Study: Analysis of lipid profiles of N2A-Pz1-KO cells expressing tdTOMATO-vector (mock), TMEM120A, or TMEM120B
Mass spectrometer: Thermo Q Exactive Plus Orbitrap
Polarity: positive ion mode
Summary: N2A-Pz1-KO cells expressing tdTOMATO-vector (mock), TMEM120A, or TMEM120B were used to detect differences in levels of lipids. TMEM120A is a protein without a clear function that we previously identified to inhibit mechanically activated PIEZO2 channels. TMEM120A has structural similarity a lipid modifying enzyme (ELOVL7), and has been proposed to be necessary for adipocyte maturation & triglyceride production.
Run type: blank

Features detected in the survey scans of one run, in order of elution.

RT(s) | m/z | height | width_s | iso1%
749 | 518.420 | 1.3e4 | 8 | -
749 | 477.368 | 2.2e4 | 21 | -
749 | 417.246 | 1.7e4 | 17 | -
749 | 327.078 | 1.5e4 | 8 | -
749 | 365.377 | 1.5e4 | 9 | -
750 | 410.332 | 2.6e4 | 12 | -
750 | 460.333 | 2.4e4 | 3 | -
750 | 432.404 | 2.2e4 | 21 | -
750 | 364.341 | 1.6e4 | 22 | -
750 | 311.313 | 1.6e4 | 35 | -
750 | 664.020 | 1.4e4 | 7 | -
750 | 640.587 | 1.4e4 | 10 | -
750 | 425.214 | 1.3e4 | 11 | -
751 | 687.182 | 4.5e4 | 13 | -
751 | 322.258 | 1.6e4 | 7 | -
751 | 628.498 | 1.5e4 | 16 | -
751 | 400.287 | 2.0e4 | 13 | -
751 | 521.163 | 1.6e4 | 7 | -
751 | 321.184 | 1.5e4 | 13 | -
752 | 579.926 | 1.6e4 | 5 | -
752 | 564.917 | 1.5e4 | 6 | -
752 | 316.248 | 1.5e4 | 11 | -
752 | 590.948 | 1.5e4 | 8 | -
753 | 335.199 | 2.3e4 | 46 | -
753 | 331.002 | 2.0e4 | 7 | -
753 | 487.446 | 1.8e4 | 57 | -
753 | 762.179 | 1.6e4 | 8 | -
753 | 399.236 | 1.5e4 | 7 | -
753 | 309.315 | 3.5e4 | 21 | -
753 | 363.229 | 1.7e4 | 5 | -
753 | 318.263 | 1.6e4 | 6 | -
753 | 314.341 | 1.6e4 | 9 | -
753 | 327.336 | 1.5e4 | 6 | -
753 | 689.179 | 1.3e4 | 6 | -
754 | 365.105 | 1.7e4 | 38 | -
754 | 307.247 | 1.7e4 | 30 | -
754 | 486.451 | 5.4e4 | 26 | -
754 | 954.299 | 3.4e4 | 10 | 57
754 | 409.307 | 1.5e4 | 4 | -
754 | 326.232 | 1.4e4 | 9 | -
754 | 476.306 | 1.3e4 | 7 | -
755 | 823.603 | 2.8e4 | 9 | 57
755 | 414.394 | 2.5e4 | 70 | -
755 | 389.381 | 1.8e4 | 9 | -
755 | 434.420 | 1.4e4 | 4 | -
755 | 996.346 | 2.5e4 | 12 | 61
755 | 443.392 | 1.6e4 | 13 | -
756 | 952.300 | 5.2e4 | 9 | 84
756 | 379.393 | 2.8e4 | 15 | -
756 | 397.382 | 1.4e4 | 7 | -
756 | 554.441 | 1.4e4 | 9 | -
756 | 480.477 | 2.5e4 | 15 | -
756 | 616.477 | 1.5e4 | 10 | -
756 | 351.362 | 1.4e4 | 5 | -
757 | 371.351 | 5.7e4 | 11 | 34
757 | 487.454 | 2.1e4 | 20 | -
757 | 599.428 | 2.0e4 | 11 | -
757 | 327.337 | 1.5e4 | 11 | -
757 | 455.313 | 5.9e4 | 19 | 39
757 | 594.472 | 2.2e4 | 9 | -
757 | 371.294 | 2.0e4 | 32 | -
757 | 501.470 | 1.8e4 | 23 | -
757 | 422.383 | 1.7e4 | 25 | -
757 | 521.163 | 1.7e4 | 75 | -
757 | 343.131 | 1.5e4 | 26 | -
757 | 480.374 | 1.4e4 | 3 | -
758 | 394.375 | 1.9e4 | 11 | -
758 | 583.921 | 1.6e4 | 5 | -
758 | 994.347 | 4.4e4 | 11 | 83
758 | 446.347 | 1.7e4 | 11 | -
758 | 435.337 | 1.6e4 | 7 | -
759 | 451.908 | 1.8e4 | 17 | -
759 | 417.336 | 1.6e4 | 17 | -
759 | 355.348 | 2.5e4 | 10 | -
759 | 317.324 | 1.5e4 | 11 | -
760 | 442.389 | 5.0e4 | 13 | -
760 | 524.603 | 4.6e4 | 13 | -
760 | 326.269 | 1.4e4 | 18 | -
761 | 526.410 | 2.0e4 | 11 | -
761 | 363.229 | 1.5e4 | 4 | -
761 | 595.946 | 2.3e4 | 5 | -
762 | 422.332 | 2.6e4 | 13 | -
762 | 678.036 | 2.2e4 | 42 | -
762 | 436.399 | 1.7e4 | 30 | -
762 | 793.245 | 2.8e4 | 9 | -
762 | 704.210 | 1.7e4 | 11 | -
762 | 447.380 | 1.4e4 | 15 | -
762 | 452.321 | 1.3e4 | 9 | -
763 | 536.479 | 2.2e4 | 10 | -
763 | 432.280 | 1.9e4 | 51 | -
763 | 490.264 | 1.4e4 | 10 | -
763 | 566.587 | 1.4e4 | 7 | -
763 | 407.388 | 5.0e4 | 19 | -
763 | 452.446 | 3.0e4 | 12 | -
763 | 424.297 | 2.8e4 | 11 | -
764 | 367.226 | 3.6e4 | 10 | -
764 | 494.493 | 3.4e4 | 18 | 37
764 | 396.391 | 1.5e4 | 5 | -
764 | 504.368 | 1.5e4 | 11 | -
764 | 446.238 | 1.4e4 | 10 | -
764 | 517.211 | 1.4e4 | 19 | -
764 | 326.232 | 1.3e4 | 12 | -
764 | 368.234 | 2.5e4 | 11 | -
764 | 703.213 | 2.3e4 | 10 | -
764 | 331.002 | 1.8e4 | 10 | -
764 | 526.519 | 1.5e4 | 12 | -
765 | 424.414 | 2.8e4 | 19 | -
765 | 585.484 | 1.9e4 | 9 | -
765 | 331.299 | 2.9e4 | 10 | -
765 | 512.503 | 1.3e4 | 6 | -
766 | 702.213 | 3.8e4 | 11 | -
766 | 508.508 | 2.3e4 | 12 | -
766 | 363.229 | 1.9e4 | 9 | -
766 | 456.404 | 1.7e4 | 31 | -
766 | 427.462 | 1.6e4 | 7 | -
766 | 571.468 | 3.1e4 | 11 | -
766 | 744.260 | 2.7e4 | 11 | 76
766 | 548.612 | 1.5e4 | 10 | -
767 | 385.415 | 4.8e4 | 11 | 29
767 | 352.357 | 3.5e4 | 14 | -
767 | 349.346 | 1.8e4 | 17 | -
767 | 408.391 | 1.6e4 | 16 | -
768 | 502.393 | 2.1e4 | 10 | -
768 | 436.240 | 1.4e4 | 9 | -
768 | 337.329 | 1.3e4 | 6 | -
768 | 829.583 | 3.2e4 | 10 | -
768 | 426.394 | 2.3e4 | 23 | -
768 | 596.386 | 1.9e4 | 9 | -
769 | 526.410 | 4.9e4 | 10 | 41
769 | 596.488 | 1.4e4 | 6 | -
769 | 475.946 | 1.3e4 | 13 | -
769 | 807.511 | 1.8e4 | 5 | -
769 | 569.359 | 1.5e4 | 7 | -
770 | 363.342 | 2.8e4 | 12 | -
770 | 830.586 | 1.9e4 | 9 | -
770 | 318.191 | 1.6e4 | 25 | -
770 | 531.365 | 1.8e4 | 10 | -
770 | 433.365 | 1.5e4 | 27 | -
770 | 422.325 | 1.4e4 | 4 | -
771 | 363.229 | 1.6e4 | 9 | -
771 | 398.399 | 4.7e4 | 20 | -
771 | 806.507 | 2.8e4 | 10 | -
771 | 642.493 | 2.7e4 | 11 | -
771 | 456.440 | 2.7e4 | 39 | -
771 | 441.283 | 1.7e4 | 42 | -
771 | 446.347 | 1.5e4 | 12 | -
771 | 373.219 | 1.4e4 | 7 | -
771 | 416.109 | 1.4e4 | 10 | -
772 | 568.356 | 4.2e4 | 10 | -
772 | 536.612 | 3.0e4 | 15 | 47
772 | 380.254 | 1.6e4 | 30 | -
772 | 403.361 | 1.3e4 | 5 | -
773 | 453.477 | 3.4e4 | 15 | -
773 | 430.425 | 3.2e4 | 20 | -
773 | 1004.282 | 2.5e4 | 10 | -
773 | 570.436 | 1.8e4 | 11 | -
773 | 331.002 | 1.6e4 | 21 | -
773 | 1068.366 | 4.0e4 | 10 | 102
773 | 1026.319 | 3.9e4 | 11 | -
773 | 435.344 | 3.7e4 | 25 | -
773 | 441.393 | 2.6e4 | 22 | -
773 | 439.397 | 1.7e4 | 5 | -
773 | 396.391 | 1.5e4 | 6 | -
773 | 437.360 | 1.4e4 | 19 | -
774 | 421.401 | 4.9e4 | 14 | -
774 | 463.145 | 1.8e4 | 8 | -
774 | 416.446 | 1.8e4 | 12 | -
774 | 302.196 | 1.6e4 | 3 | -
774 | 465.295 | 1.5e4 | 4 | -
774 | 368.379 | 1.5e4 | 8 | -
774 | 583.921 | 1.4e4 | 6 | -
775 | 501.470 | 1.9e4 | 20 | -
775 | 655.561 | 1.5e4 | 5 | -
775 | 372.256 | 1.3e4 | 7 | -
775 | 454.388 | 5.3e4 | 12 | -
775 | 1027.320 | 3.6e4 | 11 | 94
775 | 445.444 | 2.0e4 | 16 | -
775 | 576.423 | 1.9e4 | 9 | -
775 | 417.246 | 1.7e4 | 19 | -
775 | 426.306 | 1.5e4 | 7 | -
775 | 381.217 | 1.5e4 | 23 | -
775 | 579.926 | 1.4e4 | 4 | -
775 | 309.203 | 1.4e4 | 24 | -
776 | 482.493 | 3.4e4 | 33 | 37
776 | 484.436 | 2.3e4 | 27 | -
776 | 508.509 | 2.1e4 | 4 | -
776 | 530.505 | 1.4e4 | 8 | -
776 | 438.394 | 4.4e4 | 10 | -
776 | 324.238 | 2.0e4 | 60 | -
776 | 516.489 | 2.0e4 | 11 | -
776 | 446.420 | 2.0e4 | 24 | -
776 | 368.360 | 1.9e4 | 15 | -
776 | 377.377 | 1.9e4 | 17 | -
776 | 422.383 | 1.7e4 | 9 | -
776 | 422.405 | 1.6e4 | 11 | -
776 | 598.939 | 1.6e4 | 44 | -
777 | 315.253 | 2.0e4 | 15 | -
777 | 430.461 | 5.8e4 | 12 | 29
777 | 435.380 | 3.5e4 | 29 | -
777 | 449.396 | 3.3e4 | 22 | -
